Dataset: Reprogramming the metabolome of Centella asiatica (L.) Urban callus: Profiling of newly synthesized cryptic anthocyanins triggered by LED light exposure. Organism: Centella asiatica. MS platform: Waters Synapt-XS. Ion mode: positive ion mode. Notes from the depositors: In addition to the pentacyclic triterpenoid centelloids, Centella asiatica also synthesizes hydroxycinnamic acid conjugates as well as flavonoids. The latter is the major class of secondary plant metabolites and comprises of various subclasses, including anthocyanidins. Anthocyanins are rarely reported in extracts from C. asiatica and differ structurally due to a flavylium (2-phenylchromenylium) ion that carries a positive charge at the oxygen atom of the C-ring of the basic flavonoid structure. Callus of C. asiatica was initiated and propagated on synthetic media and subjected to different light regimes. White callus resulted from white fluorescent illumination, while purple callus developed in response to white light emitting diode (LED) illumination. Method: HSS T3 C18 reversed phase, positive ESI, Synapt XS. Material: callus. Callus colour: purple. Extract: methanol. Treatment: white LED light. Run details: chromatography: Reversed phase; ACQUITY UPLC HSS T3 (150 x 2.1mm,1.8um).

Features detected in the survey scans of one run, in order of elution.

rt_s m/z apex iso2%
708 325.135 2.6e2 -
708 359.274 2.5e2 -
708 248.191 2.2e2 -
709 433.281 2.5e2 -
710 248.191 2.0e2 -
711 266.197 3.5e2 -
711 194.138 2.5e2 -
711 244.159 5.0e2 -
712 171.166 3.4e2 -
712 280.121 2.4e2 -
713 354.317 3.4e2 -
713 441.201 2.4e2 -
713 441.190 3.1e2 -
713 464.322 2.1e2 -
714 171.164 3.1e2 -
715 359.270 2.4e2 -
715 224.146 2.3e2 -
715 224.155 2.1e2 -
715 415.178 3.2e2 -
715 680.282 2.2e2 -
716 199.197 2.0e2 -
716 280.124 2.8e2 -
717 471.299 4.6e2 -
718 280.119 2.6e2 -
718 200.005 2.0e2 -
722 269.236 4.7e2 -
722 359.274 2.3e2 -
723 187.144 4.8e2 -
723 295.253 5.9e2 -
723 171.165 4.1e2 -
723 641.242 2.6e2 -
723 371.184 2.4e2 -
724 408.265 3.1e2 -
724 472.317 2.1e2 -
724 373.220 2.1e2 -
724 413.217 5.6e2 -
724 408.257 4.4e2 -
724 558.301 2.6e2 -
725 558.321 3.1e2 -
727 199.193 2.1e2 -
728 295.251 2.8e2 -
730 536.320 3.4e2 -
730 229.163 2.1e2 -
730 269.233 2.4e2 -
730 359.271 2.5e2 -
731 165.129 2.5e2 -
731 248.187 2.4e2 -
732 359.269 2.4e2 -
732 194.136 2.6e2 -
732 174.143 2.9e2 -
732 280.122 2.8e2 -
732 199.198 2.0e2 -
733 229.163 2.1e2 -
734 280.126 2.2e2 -
735 280.121 3.0e2 -
735 224.149 3.0e2 -
735 248.195 2.0e2 -
736 354.317 4.0e2 -
737 359.270 2.4e2 -
737 280.117 2.2e2 -
737 297.273 2.1e2 -
737 174.145 2.2e2 -
737 229.160 2.1e2 -
738 337.266 2.0e2 -
739 194.135 2.2e2 -
739 174.142 2.1e2 -
740 274.297 2.0e2 -
740 242.306 6.3e2 -
740 248.191 2.5e2 -
741 224.150 2.9e2 -
741 171.165 4.0e2 -
741 280.125 2.8e2 -
741 559.322 2.7e2 -
741 537.340 2.3e2 -
742 224.147 2.9e2 -
742 194.136 2.0e2 -
743 280.119 2.2e2 -
744 281.270 2.1e2 -
744 297.271 2.5e2 -
744 248.190 2.4e2 -
745 290.294 5.6e2 -
745 280.124 3.4e2 -
745 559.326 2.4e2 -
745 537.342 2.1e2 -
747 187.142 3.5e2 -
747 219.195 3.2e2 -
747 174.143 2.4e2 -
748 297.265 2.0e2 -
748 318.308 6.2e2 -
748 174.146 3.4e2 -
749 311.251 2.0e2 -
749 297.270 2.0e2 -
750 351.245 2.3e2 -
750 224.147 3.3e2 -
750 280.120 3.3e2 -
750 199.195 2.0e2 -
750 359.274 3.1e2 -
751 194.135 2.3e2 -
752 297.264 2.4e2 -
753 248.193 2.4e2 -
753 354.313 3.2e2 -
754 229.160 2.3e2 -
755 280.123 3.5e2 -
755 224.149 3.7e2 -
755 337.295 2.0e2 -
756 244.252 2.3e2 -
756 342.130 2.0e2 -
757 171.165 3.6e2 -
758 471.289 2.1e2 -
758 194.137 2.1e2 -
759 174.144 3.0e2 -
759 359.271 3.6e2 -
759 229.163 3.0e2 -
759 229.219 2.7e2 -
760 214.273 2.0e2 -
760 250.200 3.4e2 -
761 165.130 2.9e2 -
761 449.305 2.6e2 -
761 359.280 2.2e2 -
762 354.316 3.5e2 -
763 165.125 2.4e2 -
763 471.283 2.1e2 -
763 248.195 2.2e2 -
764 194.135 2.5e2 -
764 248.187 2.4e2 -
764 171.165 3.9e2 -
764 337.272 2.2e2 -
764 351.233 2.0e2 -
765 224.152 2.7e2 -
765 311.249 3.2e2 -
765 313.263 3.4e2 -
765 449.309 2.7e2 -
765 229.162 2.3e2 -
766 354.317 4.4e2 -
766 353.261 2.6e2 -
766 224.149 2.8e2 -
766 471.290 2.1e2 -
766 240.254 5.3e2 -
767 293.238 2.3e2 -
767 248.190 2.2e2 -
767 166.113 2.1e2 -
767 280.123 3.9e2 -
767 165.129 2.8e2 -
767 342.138 2.6e2 -
767 171.162 3.9e2 -
767 354.311 3.6e2 -
767 449.299 3.0e2 -
768 255.184 3.2e2 -
768 449.308 3.0e2 -
768 471.294 2.3e2 -
769 297.265 2.4e2 -
769 342.134 2.7e2 -
769 319.251 2.1e2 -
769 280.121 3.0e2 -
770 187.148 2.2e2 -
770 420.366 2.0e2 -
771 354.316 2.8e2 -
771 359.270 2.8e2 -
771 471.291 2.4e2 -
771 243.309 2.4e2 -
771 319.252 2.0e2 -
772 194.137 2.1e2 -
772 337.303 3.6e2 -
772 449.299 2.4e2 -
772 471.282 2.8e2 -
773 297.269 2.8e2 -
773 449.305 2.8e2 -
773 449.318 2.5e2 -
773 199.198 2.7e2 -
773 354.319 3.6e2 -
773 280.123 3.2e2 -
773 248.191 2.2e2 -
774 337.303 4.0e2 -
774 166.112 2.5e2 -
775 471.291 2.3e2 -
776 224.150 3.1e2 -
776 449.305 3.0e2 -
777 174.145 2.5e2 -
777 443.273 6.2e2 -
777 187.144 3.4e2 -
777 311.249 2.0e2 -
778 337.300 3.2e2 -
778 471.284 2.8e2 -
778 165.128 2.8e2 -
778 319.250 2.5e2 -
778 248.192 3.0e2 -
779 166.115 2.6e2 -
779 337.305 2.7e2 -
779 297.268 3.2e2 -
779 359.276 3.1e2 -
779 337.267 2.4e2 -
780 744.412 2.4e2 -
780 743.420 3.7e2 -
781 174.141 2.2e2 -
781 280.285 2.1e2 -
781 298.301 3.6e2 -
782 362.323 2.8e2 -
782 319.250 2.0e2 -
782 187.144 3.4e2 -
782 367.278 6.9e2 -
782 297.272 2.5e2 -
782 337.306 3.3e2 -
783 174.144 2.5e2 -
783 248.192 3.0e2 -
783 359.272 3.9e2 -
783 471.300 2.2e2 -
784 337.268 3.0e2 -
784 229.160 2.0e2 -
784 171.164 3.7e2 -
784 335.244 2.0e2 -
785 337.299 2.4e2 -
785 337.262 2.3e2 -
785 225.156 2.0e2 -
786 354.311 3.8e2 -
786 242.307 3.3e2 -
786 224.145 2.3e2 -
787 242.306 4.1e2 -
788 337.305 2.4e2 -
788 229.158 2.6e2 -
789 166.112 2.5e2 -
789 367.281 2.5e2 -
789 300.316 4.8e2 -
789 282.304 3.0e2 -
789 224.147 2.3e2 -
790 370.286 2.0e2 -
790 282.304 3.0e2 -
790 174.143 2.8e2 -
791 199.199 2.1e2 -
791 194.136 2.4e2 -
792 367.277 3.6e2 -
792 248.193 2.7e2 -
792 575.547 2.1e2 -
792 171.167 3.2e2 -
792 194.132 2.0e2 -
793 359.274 3.4e2 -
793 342.134 2.4e2 -
794 229.165 2.3e2 -
794 297.268 2.8e2 -
794 206.210 2.4e2 -
794 351.248 2.3e2 -
795 449.295 2.0e2 -
795 359.268 2.7e2 -
797 354.316 4.1e2 -
797 351.241 2.6e2 -
798 165.129 3.9e2 -
798 280.122 3.0e2 -
798 281.271 2.4e2 -
798 297.263 1.9e2 -
798 174.144 2.7e2 -
799 316.313 2.2e2 -
799 319.252 2.5e2 -
799 337.261 2.6e2 -
799 342.133 2.1e2 -
800 224.146 3.1e2 -
800 174.146 2.0e2 -
801 359.272 3.6e2 -
801 575.553 2.0e2 -
801 282.305 6.2e2 -
802 301.314 2.0e2 -
802 229.162 2.7e2 -
802 279.183 2.0e2 -
803 199.198 2.1e2 -
803 280.128 2.2e2 -
803 297.269 3.4e2 -
804 311.218 2.5e2 -
804 230.160 2.2e2 -
805 319.250 2.4e2 -
805 337.264 2.3e2 -
805 354.320 3.4e2 -
806 224.150 3.1e2 -
807 171.163 3.6e2 -
807 297.265 2.6e2 -
808 281.275 2.2e2 -
808 158.169 2.0e2 -
808 225.156 2.3e2 -
808 199.198 2.3e2 -
809 336.254 2.1e2 -
809 295.252 5.1e2 -
809 224.151 2.7e2 -
809 248.190 3.6e2 -
810 354.314 4.9e2 -
810 230.163 2.1e2 -
810 174.144 2.5e2 -
811 284.319 6.8e2 -
811 423.274 2.2e2 -
811 224.148 2.8e2 -
811 242.305 2.7e2 -
811 297.270 2.3e2 -
812 187.147 2.6e2 -
812 229.160 3.1e2 -
812 319.251 2.5e2 -
812 335.245 2.0e2 -
813 166.112 3.3e2 -
813 158.168 2.0e2 -
813 354.323 3.3e2 -
814 229.164 2.6e2 -
815 199.200 2.3e2 -
815 297.269 2.8e2 -
816 224.148 2.8e2 -
816 354.317 4.1e2 -
816 359.272 3.8e2 -
816 194.137 2.0e2 -
817 393.321 6.5e2 -
817 575.540 2.5e2 -
817 171.165 3.7e2 -
818 187.143 3.6e2 -
818 224.151 2.5e2 -
818 576.561 2.3e2 -
819 224.154 2.2e2 -
819 280.125 2.2e2 -
819 170.112 2.1e2 -
819 171.168 2.7e2 -
819 225.153 2.6e2 -
820 174.147 2.4e2 -
821 342.137 2.0e2 -
821 166.110 2.3e2 -
821 199.198 2.2e2 -
821 280.123 3.1e2 -
821 342.133 2.5e2 -
821 449.303 2.3e2 -
821 319.248 2.2e2 -
822 335.249 4.8e2 -
822 295.256 2.1e2 -
822 431.290 2.0e2 -
823 344.347 7.0e2 -
823 359.272 3.7e2 -
823 224.149 2.9e2 -
824 268.289 3.7e2 -
824 423.240 3.4e2 -
824 423.231 5.1e2 -
824 575.556 3.5e2 -
824 575.539 2.3e2 -
824 319.257 2.0e2 -
825 248.193 3.1e2 -
825 431.291 2.1e2 -
825 457.443 4.8e2 -
825 337.268 2.2e2 -
826 458.438 2.3e2 -
826 230.160 2.2e2 -
826 342.128 2.0e2 -
826 225.153 2.2e2 -
826 297.266 2.1e2 -
826 319.247 2.2e2 -
827 229.162 3.2e2 -
827 297.271 2.2e2 -
827 248.192 4.5e2 -
827 449.305 2.9e2 -
828 280.121 2.9e2 -
829 229.160 2.5e2 -
829 359.272 4.9e2 -
829 354.310 3.3e2 -
829 337.269 2.8e2 -
829 199.196 2.6e2 -
829 283.285 2.3e2 -
829 319.253 2.1e2 -
829 174.144 2.8e2 -
829 471.281 2.2e2 -
830 224.149 3.1e2 -
830 431.296 2.0e2 -
831 471.296 2.3e2 -
831 225.151 2.0e2 -
832 277.241 5.3e2 -
832 354.315 4.6e2 -
832 330.293 3.6e2 -
832 337.263 2.7e2 -
832 242.309 2.6e2 -
832 575.548 4.2e2 -
832 194.135 2.1e2 -
833 225.155 2.0e2 -
833 280.123 2.5e2 -
833 242.142 2.4e2 -
835 187.141 2.3e2 -
835 267.288 2.2e2 -
835 354.319 4.1e2 -
835 229.163 3.0e2 -
836 576.556 2.4e2 -
836 342.135 2.9e2 -
836 242.307 2.1e2 -
836 230.162 2.5e2 -
837 283.289 2.3e2 -
837 242.306 3.0e2 -
837 288.281 2.9e2 -
837 342.128 2.3e2 -
838 288.277 4.0e2 -
838 576.561 2.1e2 -
838 166.113 3.0e2 -
838 224.154 2.2e2 -
839 170.110 2.4e2 -
839 599.556 2.7e2 -
839 199.197 2.1e2 -
839 281.273 2.0e2 -
839 225.155 2.6e2 -
839 283.291 2.6e2 -
839 230.159 2.3e2 -
840 449.309 2.1e2 -
840 295.253 3.4e2 -
840 575.555 5.0e2 -
840 229.159 2.5e2 -
841 217.123 2.0e2 -
841 576.564 2.5e2 -
